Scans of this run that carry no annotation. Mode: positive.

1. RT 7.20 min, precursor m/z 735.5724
dominant (> 60 %): 184.072,379.279. minor (5–25 %): 377.264,378.266,380.284. trace (≤ 5 %): 185.075,381.287.

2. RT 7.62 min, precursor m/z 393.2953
dominant (> 60 %): 393.295. minor (5–25 %): 132.101,351.251. trace (≤ 5 %): 109.097,135.102,225.045,318.290,336.261,352.249,391.306.

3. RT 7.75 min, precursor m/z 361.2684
dominant (> 60 %): 361.272. minor (5–25 %): 105.071,109.101,117.068,131.083,149.021,161.132,175.143,203.179,303.234.

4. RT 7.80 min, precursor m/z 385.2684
dominant (> 60 %): 385.270. minor (5–25 %): 95.088,109.097,118.082,159.078,201.158,268.300,343.211,383.242,383.304.

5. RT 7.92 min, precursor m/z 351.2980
dominant (> 60 %): 351.299. major (25–60 %): 126.040,139.048. minor (5–25 %): 127.045,140.056,141.062,153.064,266.281,349.279,349.312.

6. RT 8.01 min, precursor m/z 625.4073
dominant (> 60 %): 622.033. major (25–60 %): 623.034. minor (5–25 %): 217.028,449.370,455.985,475.998,477.985,540.007,558.021. trace (≤ 5 %): 541.008.

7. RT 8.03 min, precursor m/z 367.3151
dominant (> 60 %): 367.315. major (25–60 %): 348.324. minor (5–25 %): 145.099,349.331. trace (≤ 5 %): 135.117,138.086,152.103,159.111,348.259,365.309.

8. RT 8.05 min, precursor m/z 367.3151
dominant (> 60 %): 367.316. minor (5–25 %): 117.066,133.099,147.112,159.115,161.133,186.077,348.303,348.324,365.299.

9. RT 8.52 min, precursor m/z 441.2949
dominant (> 60 %): 441.299. minor (5–25 %): 137.133,176.998,189.017,315.140,316.159,397.243,439.346. trace (≤ 5 %): 155.085,173.126.

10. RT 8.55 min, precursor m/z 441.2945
dominant (> 60 %): 441.293. minor (5–25 %): 97.101,101.057,107.968,121.098,176.993,189.014,248.097,315.162,316.162.

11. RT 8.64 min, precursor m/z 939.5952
dominant (> 60 %): 939.597. trace (≤ 5 %): 184.069,415.176,421.233,471.239,472.238,527.285,528.302,936.192,937.579.

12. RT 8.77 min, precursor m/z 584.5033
dominant (> 60 %): 262.251. minor (5–25 %): 250.250,263.255,280.262,582.486. trace (≤ 5 %): 281.264.

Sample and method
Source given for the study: animalia
Acquired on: maXis
Preparation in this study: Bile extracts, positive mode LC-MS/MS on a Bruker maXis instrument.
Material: bile
Method: positive mode LC-MS/MS, maXis
Project: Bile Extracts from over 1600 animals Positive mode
